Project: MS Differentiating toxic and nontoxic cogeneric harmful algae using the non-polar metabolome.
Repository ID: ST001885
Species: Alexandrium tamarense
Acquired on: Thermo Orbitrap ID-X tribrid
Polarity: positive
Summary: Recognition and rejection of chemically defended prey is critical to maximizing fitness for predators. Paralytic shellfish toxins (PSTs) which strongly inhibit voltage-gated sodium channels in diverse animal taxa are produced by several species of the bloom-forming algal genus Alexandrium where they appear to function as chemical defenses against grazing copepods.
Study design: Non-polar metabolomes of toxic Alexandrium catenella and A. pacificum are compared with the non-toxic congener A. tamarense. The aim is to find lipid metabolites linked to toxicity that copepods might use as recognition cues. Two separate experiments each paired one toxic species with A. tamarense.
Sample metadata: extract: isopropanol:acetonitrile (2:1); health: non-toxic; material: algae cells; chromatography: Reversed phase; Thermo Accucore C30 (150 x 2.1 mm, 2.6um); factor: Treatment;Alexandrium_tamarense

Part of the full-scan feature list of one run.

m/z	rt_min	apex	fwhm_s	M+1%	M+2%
565.404	2.73	1.0e6	4	-	-
1000.649	2.73	7.0e5	3	55	-
665.418	2.73	6.7e5	3	-	-
610.489	2.73	5.7e5	3	-	-
695.428	2.73	4.4e5	3	-	-
688.494	2.73	4.2e5	3	53	-
642.473	2.73	4.1e5	4	-	-
697.444	2.73	4.0e5	3	58	-
724.536	2.73	3.9e5	3	60	-
811.532	2.73	3.6e5	2	-	-
654.494	2.73	3.5e5	4	-	-
472.436	2.73	3.4e5	4	-	-
708.416	2.74	3.0e6	2	40	-
643.293	2.74	2.5e6	2	37	-
621.311	2.74	2.4e6	3	42	-
722.431	2.74	1.9e6	3	49	-
666.369	2.74	1.7e6	3	42	-
769.574	2.74	1.5e6	2	-	-
764.606	2.74	1.3e6	2	-	-
759.651	2.74	1.2e6	2	-	-
741.640	2.74	1.0e6	2	-	-
1276.705	2.74	9.7e5	4	59	29
402.339	2.74	9.6e5	2	-	-
359.316	2.74	9.4e5	3	-	-
647.449	2.74	8.0e5	3	24	41
660.462	2.74	7.0e5	4	-	-
376.342	2.74	7.0e5	2	-	-
341.305	2.74	6.9e5	3	-	-
788.678	2.74	6.0e5	2	-	-
888.656	2.74	5.8e5	2	57	-
661.466	2.74	5.8e5	3	-	-
782.485	2.74	5.4e5	4	-	-
702.552	2.74	4.9e5	3	-	-
715.455	2.74	3.6e5	3	-	-
615.444	2.74	3.6e5	2	-	-
396.347	2.75	1.7e6	3	27	-
777.456	2.75	1.2e6	2	-	-
710.499	2.75	9.1e5	7	-	-
764.568	2.75	9.1e5	3	50	-
694.466	2.75	7.8e5	3	42	-
984.677	2.75	6.4e5	7	71	-
1150.794	2.76	1.3e6	3	61	32
1715.034	2.76	9.4e5	2	110	51
732.541	2.76	8.9e5	4	55	-
904.524	2.76	7.7e5	6	60	-
805.429	2.77	7.1e5	3	-	-
680.531	2.77	5.0e5	4	-	-
594.494	2.77	5.0e5	2	-	-
862.583	2.77	4.3e5	4	-	-
854.578	2.78	2.4e6	4	47	24
868.594	2.78	1.9e6	3	83	25
760.500	2.78	1.7e6	3	49	-
810.496	2.78	1.6e6	5	-	-
749.462	2.78	1.1e6	3	38	-
587.410	2.78	5.5e5	3	-	-
711.503	2.78	4.9e5	7	-	-
791.544	2.78	4.3e5	3	-	-
811.511	2.79	1.9e6	4	-	-
1741.049	2.79	1.8e6	4	155	83
886.583	2.79	1.1e6	6	65	-
694.504	2.79	8.7e5	7	-	-
622.447	2.79	7.3e5	4	-	-
804.562	2.79	6.0e5	4	-	-
810.515	2.79	6.0e5	3	-	-
642.494	2.79	5.8e5	3	57	-
790.784	2.79	5.0e5	4	-	-
778.290	2.79	4.8e5	3	-	-
798.515	2.79	4.6e5	3	-	-
762.531	2.79	4.6e5	9	-	-
919.590	2.79	4.2e5	4	-	-
1580.000	2.79	4.2e5	2	-	-
768.542	2.79	3.4e5	4	76	-
794.556	2.80	2.6e6	3	52	13
173.449	2.80	9.4e5	2	-	-
848.625	2.80	7.4e5	4	56	-
864.575	2.80	4.9e5	15	-	-
662.499	2.80	3.3e5	7	-	-
692.489	2.81	9.1e5	11	63	-
811.499	2.81	7.2e5	5	-	-
852.620	2.81	4.7e5	5	-	-
979.539	2.81	4.5e5	6	82	-
801.607	2.81	4.1e5	7	-	-
819.608	2.82	8.2e5	7	-	-
754.478	2.82	4.8e5	3	-	-
809.500	2.82	4.4e5	4	-	-
956.683	2.82	4.0e5	4	74	-
847.591	2.82	3.6e5	2	-	-
675.462	2.82	3.6e5	2	-	-
1005.686	2.82	3.6e5	2	-	-
680.510	2.82	3.3e5	2	-	-
950.584	2.83	3.0e6	4	49	21
416.374	2.83	2.2e6	3	-	-
1006.698	2.83	1.3e6	4	58	32
478.389	2.83	8.0e5	2	-	-
367.336	2.83	4.5e5	3	-	-
658.489	2.83	4.4e5	2	-	-
720.520	2.83	3.7e5	3	-	-
436.342	2.83	1.7e6	3	-	-
700.536	2.83	1.5e6	3	50	-
850.583	2.83	1.2e6	4	54	-
934.641	2.83	6.2e5	4	75	-
425.447	2.83	5.8e5	3	-	-
636.505	2.83	4.8e5	2	-	-
695.508	2.83	4.2e5	12	-	-
492.405	2.83	4.0e5	2	-	-
728.568	2.83	3.8e5	4	-	-
707.529	2.83	3.7e5	3	-	-
704.510	2.83	3.4e5	2	-	-
874.641	2.84	2.0e6	3	55	-
946.640	2.84	1.5e6	3	63	-
734.557	2.84	1.0e6	2	31	-
779.471	2.84	9.5e5	2	-	-
770.557	2.84	9.0e5	5	-	-
1744.067	2.84	7.5e5	3	-	-
866.614	2.84	3.8e5	3	-	-
596.223	2.84	3.7e5	3	-	-
860.667	2.84	3.4e5	3	-	-
1542.996	2.85	5.1e5	3	67	-
750.552	2.86	3.2e6	3	44	-
1004.631	2.86	1.7e6	6	-	-
784.573	2.86	1.6e6	7	36	-
904.724	2.86	1.2e6	4	39	-
940.651	2.86	9.5e5	4	-	-
1020.714	2.86	9.5e5	4	46	-
706.526	2.86	7.6e5	5	-	-
550.468	2.86	6.4e5	3	-	-
832.620	2.86	5.5e5	3	-	-
922.560	2.86	4.4e5	4	-	-
985.580	2.86	4.2e5	6	-	-
574.468	2.86	3.4e5	2	-	-
173.448	2.87	1.1e6	6	-	-
871.590	2.87	7.3e5	5	60	-
817.556	2.87	6.6e5	4	-	-
635.467	2.87	5.5e5	3	-	-
792.824	2.87	5.2e5	3	-	-
827.542	2.87	5.0e5	5	-	-
624.462	2.87	4.9e5	4	-	-
636.470	2.87	4.1e5	3	-	-
688.536	2.88	2.6e6	4	53	-
856.594	2.88	2.4e6	4	69	19
870.609	2.88	1.8e6	4	79	-
589.425	2.88	7.4e5	3	36	-
868.651	2.88	6.5e5	4	-	-
1060.694	2.88	6.3e5	3	-	-
1046.678	2.88	6.1e5	5	-	-
780.282	2.88	5.5e5	4	-	-
1583.029	2.88	4.6e5	3	113	-
1580.994	2.88	3.6e5	3	-	-
769.489	2.89	2.9e6	4	50	10
744.541	2.89	2.8e6	3	37	15
980.611	2.89	1.5e6	4	-	-
340.357	2.89	9.7e5	4	-	-
800.531	2.89	6.6e5	5	-	-
751.479	2.89	6.1e5	6	-	-
828.563	2.89	5.0e5	4	-	-
842.579	2.89	4.7e5	4	-	-
1851.026	2.89	4.0e5	5	-	-
905.574	2.90	2.0e6	3	69	-
850.560	2.90	1.9e6	5	50	26
766.583	2.90	9.5e5	3	50	-
1005.634	2.90	8.8e5	6	49	-
807.445	2.90	6.7e5	7	-	-
437.483	2.91	3.0e6	4	42	-
988.599	2.91	2.8e6	4	64	17
800.604	2.91	1.5e6	3	-	-
812.512	2.91	1.2e6	6	47	-
888.599	2.91	1.1e6	7	-	-
983.574	2.91	8.9e5	7	96	-
908.625	2.91	8.9e5	4	71	-
1750.036	2.91	8.3e5	6	92	91
754.604	2.91	6.6e5	2	-	-
903.617	2.91	5.0e5	2	-	-
776.233	2.91	3.4e5	3	-	-
975.667	2.92	1.7e6	3	95	-
788.567	2.92	1.4e6	3	49	-
696.520	2.92	1.2e6	3	39	-
712.515	2.92	1.0e6	4	55	-
724.551	2.92	8.6e5	3	31	61
826.619	2.92	6.5e5	3	48	-
642.473	2.92	5.7e5	3	-	-
831.492	2.92	5.4e5	4	64	-
612.483	2.92	4.2e5	2	-	-
592.478	2.92	3.7e5	2	-	-
958.698	2.93	1.1e6	6	57	-
830.578	2.93	7.1e5	4	62	-
681.368	2.93	6.7e5	2	-	-
807.523	2.93	4.6e5	2	-	-
854.635	2.94	3.1e6	3	60	15
780.493	2.94	9.7e5	4	49	-
806.509	2.94	7.2e5	3	42	-
416.373	2.94	6.9e5	6	-	-
478.389	2.94	6.1e5	5	-	-
875.636	2.94	2.0e6	3	62	20
842.554	2.94	4.9e5	3	62	-
759.661	2.95	1.0e6	4	48	16
832.572	2.95	8.3e5	5	65	-
825.584	2.95	6.2e5	4	37	-
897.605	2.95	3.7e5	4	50	-
391.366	2.96	1.5e6	4	30	-
506.442	2.96	1.1e6	3	30	-
